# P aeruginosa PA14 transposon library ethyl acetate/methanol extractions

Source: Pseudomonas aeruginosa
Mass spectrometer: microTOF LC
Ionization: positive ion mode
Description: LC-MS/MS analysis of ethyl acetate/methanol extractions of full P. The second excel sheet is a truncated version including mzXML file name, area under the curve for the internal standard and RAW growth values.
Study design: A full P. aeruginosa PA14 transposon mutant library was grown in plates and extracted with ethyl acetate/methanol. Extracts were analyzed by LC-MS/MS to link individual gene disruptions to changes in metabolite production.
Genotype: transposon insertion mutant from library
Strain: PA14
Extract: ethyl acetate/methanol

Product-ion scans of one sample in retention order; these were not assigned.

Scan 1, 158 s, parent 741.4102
mz = [230.116, 512.287, 365.217, 337.225, 484.295, 183.151, 217.134, 513.289, 155.082, 594.320, 387.240, 245.133, 252.133, 213.089]
i = [1.00, 0.52, 0.43, 0.37, 0.35, 0.24, 0.24, 0.23, 0.19, 0.18, 0.16, 0.15, 0.14, 0.13]

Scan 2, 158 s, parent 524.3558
mz = [197.132, 169.136, 310.216, 213.165, 215.141, 229.152, 326.210, 116.070, 312.198, 185.170, 183.156, 211.141, 327.205, 214.161]
i = [1.00, 0.63, 0.52, 0.38, 0.27, 0.25, 0.19, 0.19, 0.18, 0.15, 0.14, 0.12, 0.11, 0.10]

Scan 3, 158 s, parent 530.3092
mz = [229.156, 155.082, 217.135, 302.154, 127.085, 286.180, 383.224, 245.131, 120.085, 247.127, 183.147, 284.140, 268.167, 213.134]
i = [1.00, 0.29, 0.21, 0.20, 0.14, 0.14, 0.14, 0.11, 0.09, 0.09, 0.08, 0.07, 0.07, 0.07]

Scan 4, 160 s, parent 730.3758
mz = [244.168, 217.135, 488.287, 226.158, 340.135, 245.160, 218.141, 147.112, 70.066, 129.101, 391.240, 489.283, 459.209, 215.082]
i = [1.00, 0.28, 0.14, 0.14, 0.12, 0.06, 0.06, 0.05, 0.05, 0.05, 0.04, 0.04, 0.04, 0.03]

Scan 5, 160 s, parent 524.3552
mz = [197.130, 169.135, 213.156, 185.163, 310.212, 198.133, 215.142, 116.072, 217.133, 313.199, 312.199, 183.148, 211.131, 296.208]
i = [1.00, 0.98, 0.72, 0.45, 0.31, 0.27, 0.27, 0.24, 0.23, 0.23, 0.21, 0.17, 0.16, 0.13]

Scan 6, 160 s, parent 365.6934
mz = [167.080, 217.136, 244.168, 147.117, 129.104, 84.075, 226.166, 323.056, 130.078, 120.086, 169.138, 110.076, 189.188, 131.090]
i = [1.00, 0.43, 0.27, 0.18, 0.16, 0.10, 0.10, 0.09, 0.08, 0.08, 0.08, 0.07, 0.07, 0.07]

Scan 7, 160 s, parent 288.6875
mz = [110.073, 178.136, 223.155, 116.071, 179.140, 70.063, 235.151, 95.065, 146.061, 224.106, 162.093, 105.068, 86.098, 120.079]
i = [1.00, 0.58, 0.48, 0.22, 0.22, 0.14, 0.14, 0.13, 0.13, 0.12, 0.11, 0.11, 0.10, 0.10]

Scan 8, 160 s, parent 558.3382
mz = [360.192, 263.141, 264.144, 171.149, 361.194, 326.207, 167.119, 229.154, 70.064, 245.117, 199.145, 195.112, 327.216, 247.131]
i = [1.00, 0.95, 0.41, 0.15, 0.15, 0.14, 0.13, 0.10, 0.10, 0.08, 0.07, 0.07, 0.07, 0.07]

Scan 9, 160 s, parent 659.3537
mz = [344.180, 199.109, 227.106, 169.099, 345.188, 229.128, 491.253, 245.121, 247.126, 217.129, 413.224, 298.158, 226.113, 141.103]
i = [1.00, 0.43, 0.43, 0.27, 0.22, 0.19, 0.18, 0.15, 0.14, 0.12, 0.10, 0.09, 0.08, 0.07]

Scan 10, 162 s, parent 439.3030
mz = [211.146, 183.151, 229.155, 212.149, 70.067, 326.207, 86.097, 116.072, 184.155, 324.231, 98.062]
i = [1.00, 0.91, 0.19, 0.10, 0.10, 0.09, 0.09, 0.09, 0.07, 0.04, 0.03]

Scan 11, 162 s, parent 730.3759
mz = [244.167, 217.134, 226.157, 340.132, 245.163, 488.281, 147.113, 243.080, 391.228, 218.137, 341.132, 227.150]
i = [1.00, 0.30, 0.15, 0.14, 0.14, 0.08, 0.08, 0.07, 0.04, 0.04, 0.03, 0.03]

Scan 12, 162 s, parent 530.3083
mz = [229.156, 155.080, 217.136, 383.230, 245.129, 127.088, 286.180, 120.084, 230.162, 302.146, 399.195, 252.139, 284.146, 270.150]
i = [1.00, 0.32, 0.22, 0.20, 0.18, 0.16, 0.13, 0.11, 0.09, 0.09, 0.07, 0.06, 0.05, 0.04]
